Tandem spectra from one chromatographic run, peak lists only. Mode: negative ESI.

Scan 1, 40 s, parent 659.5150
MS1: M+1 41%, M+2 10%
61.9864:2 78.9604:5 168.0366:5 253.2137:5 281.2458:18 354.0623:2 371.0478:5 375.2468:2 657.4428:2 659.5053:100

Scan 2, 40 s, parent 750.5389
61.9908:25 227.2033:5 253.2160:5 255.2323:5 281.2364:5 303.2232:9 304.2296:5 305.2427:5 327.2258:9 328.2255:9 329.2446:9 331.2593:5 353.0318:5 673.5186:32 676.4976:9 688.5048:9 688.5491:14 714.5106:14 747.4804:9 747.5189:29 748.5334:9 750.5415:100

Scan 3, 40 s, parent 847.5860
61.9897:100 281.2482:30 353.0609:7 675.5294:7 685.4996:7 685.5290:7 687.5576:7 688.4791:15 688.5085:15 688.5344:60 688.5528:22 702.5681:7 750.5723:15 762.4797:7 762.5263:30 762.5496:7 763.5355:7 768.1473:7 770.5676:99 770.6066:30 773.5895:15 847.5759:91

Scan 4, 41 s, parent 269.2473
99.0809:25 177.0709:25 207.1312:50 255.2256:100 257.2364:50 257.2454:25

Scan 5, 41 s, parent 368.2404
61.9886:100 108.0211:6 109.0282:6 143.0646:6 195.0379:6 197.0564:12 255.2301:88 284.2583:6 337.0540:6 337.1727:6 337.2140:12 337.3094:18

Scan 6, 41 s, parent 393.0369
59.0170:4 61.9875:6 96.9608:4 146.9631:2 197.0407:2 255.2323:7 271.0701:4 311.2968:4 313.2758:4 373.8382:4 374.9856:2 375.0318:100 376.0257:2

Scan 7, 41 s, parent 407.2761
61.9864:5 96.9566:5 129.0524:100 130.0616:5 132.9880:5 157.1234:15 180.0318:5 204.9831:5 255.2368:10 283.2547:5 295.2266:5 306.2845:5 327.2894:5 375.0346:25 393.2092:5

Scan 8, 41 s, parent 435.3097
61.9853:10 79.9599:10 129.0540:100 132.9961:10 157.1269:32 227.1969:5 255.2323:49 256.2278:5 265.1526:5 283.2500:5 351.0335:10 374.2404:5 374.9965:5 375.0264:21 375.2387:10 407.2330:5 408.2431:5 435.3079:10

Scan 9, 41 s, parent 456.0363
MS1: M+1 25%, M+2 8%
93.0359:2 157.0001:2 277.0155:1 371.0587:100 372.0608:4

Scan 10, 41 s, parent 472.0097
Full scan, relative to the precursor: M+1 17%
93.0318:2 93.0359:2 156.9896:4 277.0132:3 353.0424:3 371.0560:100 372.0446:5 372.0608:4

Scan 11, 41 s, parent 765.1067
61.9886:17 93.0291:2 303.2330:5 304.2321:2 353.0398:2 353.0556:2 371.0641:100 372.0527:7 372.0662:2 472.3403:2 688.5380:7 688.5676:2 691.4946:2 691.5759:2 762.6893:2

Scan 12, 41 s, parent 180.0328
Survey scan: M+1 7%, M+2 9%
79.9599:100

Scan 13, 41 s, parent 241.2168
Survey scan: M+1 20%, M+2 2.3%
41.9980:100 68.9919:33 130.9734:33 148.9903:100 157.1181:100 177.0971:33 198.0637:33 221.1548:67 223.0206:33 223.0395:67 225.0122:33 225.0312:33

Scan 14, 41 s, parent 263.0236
61.9897:7 79.9574:12 80.9670:5 112.9793:2 121.0353:10 125.0282:2 150.0297:100 157.1269:5 165.0518:37 183.0705:2 191.0902:2 253.2025:2

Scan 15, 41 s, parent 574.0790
61.9875:2 156.9966:2 255.2346:6 283.2689:6 353.0424:2 355.0491:2 369.9065:2 371.0587:100 372.0581:6 372.0744:3 375.0999:2 533.4456:3 533.4716:3 561.4810:16 562.4836:2 562.5070:2

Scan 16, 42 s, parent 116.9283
99.6186:2 99.9274:100

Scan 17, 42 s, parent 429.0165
59.0116:4 61.9852:2 61.9952:7 79.9523:2 93.0358:4 93.0399:2 100.9356:4 156.9930:4 220.1487:4 271.0769:9 272.0772:4 277.0200:4 353.0686:4 355.0463:4 371.0612:100 372.0389:4 372.0579:4 372.0742:4 375.0289:7 393.0446:4 410.2355:5 410.2582:5

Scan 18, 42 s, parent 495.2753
59.0105:7 61.9908:14 96.9566:14 271.0653:7 353.0237:7 353.0475:7 371.0666:57 372.0606:7 375.0099:7 375.0398:14 389.2568:7 410.2155:7 410.2525:7 429.2835:7 495.2806:100

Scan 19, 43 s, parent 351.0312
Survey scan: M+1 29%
59.0149:5 61.9897:5 79.9586:3 80.9644:3 93.0331:5 94.9785:3 96.9579:8 129.0476:3 157.1216:3 171.1380:5 205.1560:5 211.0321:3 233.2023:3 255.2299:43 271.0699:3 271.2157:3 277.1674:3 283.2640:3 286.0472:3 287.0558:5 287.0700:10 351.0333:100

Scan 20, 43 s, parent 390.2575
59.0138:92 60.0165:9 61.9841:3 96.9593:3 124.0090:3 129.0556:3 146.9630:3 271.0699:3 283.2617:9 305.0461:3 387.0394:6 388.2539:100

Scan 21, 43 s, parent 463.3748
59.0149:36 129.0556:18 157.1198:45 185.1505:9 255.2322:27 281.2480:9 282.2433:9 283.2640:100 284.2558:9 375.0262:9 388.2290:9 388.2401:27 390.2388:45 390.2610:57 390.9970:9 391.2471:9

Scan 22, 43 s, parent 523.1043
93.0344:6 146.9630:3 156.9877:3 157.1233:6 186.9713:3 283.2640:12 353.0501:15 354.0488:3 371.0530:100 372.0552:6 372.0687:3 375.0235:12 375.0398:6 376.0364:3 388.2429:6 393.0279:6 463.1231:3 463.3560:3 463.3741:9 463.3893:3

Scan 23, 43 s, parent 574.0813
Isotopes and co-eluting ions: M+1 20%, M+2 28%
93.0344:5 295.2627:5 353.0449:5 371.0585:100 372.0633:7 375.0153:2 390.2638:2 393.0251:2 531.0918:2

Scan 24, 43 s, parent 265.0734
41.9943:2 61.9897:53 68.9930:6 79.9586:29 80.9644:10 81.9548:2 96.9607:100 112.9867:10 116.0708:10 121.0275:2 123.0407:2 129.0540:19 150.0399:6 153.0949:4 165.0553:4 171.0369:2 180.0298:10 233.1465:2

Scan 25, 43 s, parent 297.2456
61.9863:40 61.9930:20 68.9977:20 79.9561:40 96.9593:100 112.9852:40 119.0508:20 129.0524:40 180.0279:20 183.0096:60 184.0222:20 199.1685:20 209.1014:20 217.0946:40 226.0587:20 237.0676:20 265.1524:60 279.2392:20

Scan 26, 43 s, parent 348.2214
61.9886:25 129.0603:25 146.9630:50 150.0296:75 165.0535:75 180.0279:25 196.0064:25 203.0082:25 263.0219:75 297.1465:50 297.2289:25 297.2482:75 348.2246:100

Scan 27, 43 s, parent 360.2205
61.9841:10 79.9561:20 124.0043:10 180.0242:10 180.0392:20 263.0265:10 348.2167:20 348.2272:10 360.2173:100

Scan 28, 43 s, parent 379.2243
59.0159:15 61.9874:15 79.9561:15 96.9607:75 129.0524:45 157.1233:30 199.1705:30 283.2640:100 299.2599:45 360.2093:15 362.2336:60

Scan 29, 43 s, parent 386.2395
59.0149:40 61.9897:40 79.9548:20 96.9565:20 283.2569:100 299.2551:20 308.2794:20 352.2664:20 354.0488:40 362.2309:20 379.2174:40

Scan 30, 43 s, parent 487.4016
59.0105:5 129.0540:26 129.0891:5 141.0564:5 157.1233:100 180.0279:5 181.0342:5 193.0491:5 353.0527:5 354.0435:5 371.0449:5 386.2050:5 386.2326:21 387.2357:5

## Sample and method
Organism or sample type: Homo sapiens
Acquired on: ABI Sciex 6600 TripleTOF
Study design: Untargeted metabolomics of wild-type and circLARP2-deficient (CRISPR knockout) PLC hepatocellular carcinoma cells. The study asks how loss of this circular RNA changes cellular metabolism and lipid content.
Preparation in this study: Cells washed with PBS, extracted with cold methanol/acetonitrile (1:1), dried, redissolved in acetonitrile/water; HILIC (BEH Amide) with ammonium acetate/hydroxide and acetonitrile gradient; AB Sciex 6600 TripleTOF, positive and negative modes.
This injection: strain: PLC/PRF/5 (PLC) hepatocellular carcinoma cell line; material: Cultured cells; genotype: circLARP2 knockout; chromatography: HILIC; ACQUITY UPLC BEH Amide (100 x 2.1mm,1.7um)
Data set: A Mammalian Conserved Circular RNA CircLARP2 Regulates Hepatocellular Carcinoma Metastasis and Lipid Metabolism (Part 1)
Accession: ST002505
